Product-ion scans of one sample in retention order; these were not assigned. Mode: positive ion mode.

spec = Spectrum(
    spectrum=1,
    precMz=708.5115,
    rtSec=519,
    mass=[196.9941,439.2084,495.2630,496.2696,551.3301,552.3314,607.3960,608.3942,663.4547,664.4578,665.5103,705.4351],
    rel=[7.3,11.1,38.5,16.0,100.0,30.6,74.6,28.2,37.4,22.5,5.0,5.2]
)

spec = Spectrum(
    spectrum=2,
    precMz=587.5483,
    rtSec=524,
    mass=[227.0941,318.9170,529.8840,565.9109,579.9302,580.9248,585.4609,585.5305,587.5469],
    rel=[3.4,5.1,3.2,7.9,5.5,3.2,3.7,14.2,100.0]
)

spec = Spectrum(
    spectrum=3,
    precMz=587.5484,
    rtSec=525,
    mass=[123.0422,318.9240,529.8920,564.9146,579.9333,580.9282,585.2944,585.3928,585.5337,587.5485],
    rel=[4.8,7.2,3.7,3.1,4.7,4.7,3.3,3.1,8.8,100.0]
)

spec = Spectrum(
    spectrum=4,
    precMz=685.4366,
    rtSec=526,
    mass=[685.4366],
    rel=[100.0]
)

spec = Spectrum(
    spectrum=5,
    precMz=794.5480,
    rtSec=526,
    mass=[86.0984,130.1613,131.1202,132.1021,132.1394,439.2041,495.2673,496.2735,551.3298,552.3351,553.3359,607.3912,608.3932,609.3953,663.4554,664.4606,665.4634],
    rel=[6.7,15.6,6.7,20.9,23.3,7.0,48.5,11.3,64.4,27.9,5.0,100.0,50.7,8.5,78.8,38.1,13.0]
)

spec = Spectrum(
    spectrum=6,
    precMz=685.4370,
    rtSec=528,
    mass=[685.4366],
    rel=[100.0]
)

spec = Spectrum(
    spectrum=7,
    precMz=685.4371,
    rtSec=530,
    mass=[685.4366],
    rel=[100.0]
)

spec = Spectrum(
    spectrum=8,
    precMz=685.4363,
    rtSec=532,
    mass=[685.4359],
    rel=[100.0]
)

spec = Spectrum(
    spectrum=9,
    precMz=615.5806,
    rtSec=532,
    mass=[223.0985,613.3279,615.5809],
    rel=[1.7,1.7,100.0]
)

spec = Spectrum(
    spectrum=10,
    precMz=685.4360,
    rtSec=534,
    mass=[685.4357],
    rel=[100.0]
)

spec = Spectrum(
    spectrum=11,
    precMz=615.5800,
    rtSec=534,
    mass=[86.0974,123.0437,221.1197,323.1448,613.5498,615.5815],
    rel=[2.5,2.6,1.9,1.7,1.7,100.0]
)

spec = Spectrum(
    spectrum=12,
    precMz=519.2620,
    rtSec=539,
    mass=[295.1522,517.3525,519.2614],
    rel=[4.4,5.5,100.0]
)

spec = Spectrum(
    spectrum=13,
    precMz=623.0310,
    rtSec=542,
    mass=[196.9987,269.9460,287.9561,289.9433,331.9507,351.9641,393.9695,413.9847,415.9678,455.9848,457.9830,475.9946,477.9893,540.0085,541.0069,558.0156,621.4236,623.0303],
    rel=[3.6,3.2,3.1,4.2,6.3,4.7,12.1,5.8,9.3,11.1,8.3,18.9,25.7,75.7,9.4,20.8,3.9,100.0]
)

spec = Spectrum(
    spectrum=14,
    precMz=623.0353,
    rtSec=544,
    mass=[107.9662,196.9992,269.9394,331.9492,351.9538,353.9526,373.9641,393.9683,411.9768,413.9800,415.9749,455.9887,475.9932,477.9872,478.9962,540.0062,541.0071,558.0187,559.0247,560.0272,623.0316],
    rel=[3.7,4.6,3.9,4.7,4.2,4.8,6.2,13.5,3.6,11.1,15.6,10.9,21.7,23.8,6.7,90.8,12.2,38.0,6.8,3.7,100.0]
)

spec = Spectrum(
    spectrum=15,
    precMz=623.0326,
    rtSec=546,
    mass=[107.9667,125.9922,196.9940,287.9476,291.9395,331.9553,351.9589,393.9711,395.9623,413.9764,415.9729,455.9871,456.9829,457.9857,475.9958,476.9889,477.9903,478.9873,540.0064,541.0121,558.0176,559.0226,602.0165,623.0322],
    rel=[5.5,4.1,4.5,4.0,3.9,3.9,5.0,15.2,4.4,4.5,13.3,14.2,3.9,5.3,16.4,4.3,32.2,4.0,93.3,12.5,32.1,6.8,4.2,100.0]
)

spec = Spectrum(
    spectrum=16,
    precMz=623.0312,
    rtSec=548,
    mass=[125.9931,289.9444,290.9327,329.9579,331.9545,351.9593,353.9589,393.9718,413.9755,415.9709,455.9883,457.9866,475.9951,477.9889,540.0052,541.0099,558.0146,623.0320],
    rel=[4.3,6.2,4.2,5.1,11.8,7.2,4.3,13.5,10.2,8.9,18.7,6.7,14.3,31.4,79.6,10.4,29.1,100.0]
)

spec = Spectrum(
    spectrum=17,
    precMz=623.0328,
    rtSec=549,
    mass=[289.9443,331.9547,351.9553,373.9626,393.9694,413.9773,415.9743,455.9886,475.9952,477.9903,540.0068,541.0137,558.0170,559.0148,623.0331],
    rel=[5.7,8.1,4.4,3.6,14.7,9.0,13.6,15.4,20.2,34.8,79.4,9.8,31.6,5.8,100.0]
)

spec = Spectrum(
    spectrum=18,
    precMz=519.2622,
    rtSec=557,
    mass=[104.9945,107.9696,132.9871,184.8888,186.9972,196.9922,242.8474,268.9953,269.8685,363.1778,519.2616],
    rel=[7.3,8.0,4.0,14.6,2.9,4.2,2.8,3.0,3.7,2.4,100.0]
)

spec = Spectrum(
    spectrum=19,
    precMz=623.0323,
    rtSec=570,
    mass=[289.9448,331.9536,351.9610,353.9556,393.9722,413.9773,415.9734,455.9868,457.9839,475.9934,477.9897,478.9894,540.0055,541.0071,558.0167,623.0321],
    rel=[5.8,7.8,6.2,4.3,16.7,10.0,10.2,12.8,5.1,18.5,30.0,4.2,81.1,9.0,27.0,100.0]
)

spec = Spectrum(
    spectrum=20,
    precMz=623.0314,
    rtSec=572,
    mass=[331.9532,351.9601,393.9703,395.9662,413.9769,415.9742,455.9868,475.9932,477.9886,540.0065,541.0074,558.0173,623.0316],
    rel=[6.2,6.5,14.1,3.6,10.5,12.6,14.1,15.1,28.1,74.8,8.4,29.9,100.0]
)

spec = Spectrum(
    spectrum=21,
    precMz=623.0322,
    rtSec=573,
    mass=[289.9444,331.9539,351.9606,353.9549,393.9705,413.9769,415.9734,455.9876,457.9853,475.9937,477.9893,478.9886,540.0060,541.0089,558.0169,623.0324],
    rel=[4.2,7.6,5.9,4.1,13.1,11.2,10.9,16.4,3.9,16.7,26.8,3.9,74.4,9.0,26.8,100.0]
)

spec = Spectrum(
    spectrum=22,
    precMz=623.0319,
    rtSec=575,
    mass=[289.9438,291.9401,331.9547,351.9603,353.9587,393.9713,413.9784,415.9733,455.9879,457.9841,475.9942,477.9903,540.0060,541.0099,558.0160,559.0181,623.0325],
    rel=[4.1,4.1,6.2,5.8,4.3,17.5,9.9,10.8,14.4,4.7,18.3,30.8,87.0,9.9,32.4,3.9,100.0]
)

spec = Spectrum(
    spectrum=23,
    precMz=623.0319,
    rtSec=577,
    mass=[289.9443,331.9538,351.9601,353.9568,393.9712,413.9763,415.9739,455.9887,457.9835,475.9948,477.9900,540.0054,541.0102,558.0168,559.0199,623.0319],
    rel=[5.6,8.8,6.4,3.5,16.0,9.7,10.8,15.6,5.1,18.9,30.8,83.4,9.0,28.4,4.0,100.0]
)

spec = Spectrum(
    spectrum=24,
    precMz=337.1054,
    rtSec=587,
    mass=[101.9507,119.9620,134.9577,134.9976,136.9126,137.9715,151.9428,152.9679,155.9781,164.9427,178.9110,178.9478,179.9653,182.9580,196.9566,197.9751,198.9853,200.9619,215.9869,217.9832,233.9985,257.9848,275.9886,276.9997,278.9947,287.0774,337.1063],
    rel=[53.5,23.0,7.4,6.4,5.1,12.4,6.9,7.7,5.4,5.0,5.1,8.3,51.5,8.7,9.1,100.0,10.8,10.0,89.5,7.4,5.0,8.3,11.9,5.6,5.6,5.1,9.1]
)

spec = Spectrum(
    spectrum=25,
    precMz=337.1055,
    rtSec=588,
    mass=[101.9504,119.9618,137.9707,152.9646,155.9827,164.9388,167.9532,178.9474,179.9631,185.9608,197.9748,198.9831,200.9607,215.9506,215.9863,216.9911,220.9620,234.9974,257.9768,337.1052],
    rel=[45.8,23.6,8.6,6.1,6.4,6.3,5.3,8.6,44.4,4.7,100.0,14.9,4.7,6.9,84.5,4.5,6.3,4.5,6.5,5.4]
)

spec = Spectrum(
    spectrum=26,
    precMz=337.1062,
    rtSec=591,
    mass=[101.9501,119.9598,122.9830,137.9716,149.0123,151.9735,164.9883,168.9564,178.9452,179.9669,181.9521,196.9552,197.9752,198.9861,215.9479,215.9869,216.9804,222.0008,257.9809,275.9872,337.1069],
    rel=[16.8,10.2,4.8,12.1,7.0,5.1,5.1,4.9,5.0,29.7,5.6,13.1,100.0,17.0,6.6,83.6,7.1,5.0,5.0,7.7,8.0]
)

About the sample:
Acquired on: impact HD
Run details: run type: standard; material: mixture of 33 dietary reference standards
Title: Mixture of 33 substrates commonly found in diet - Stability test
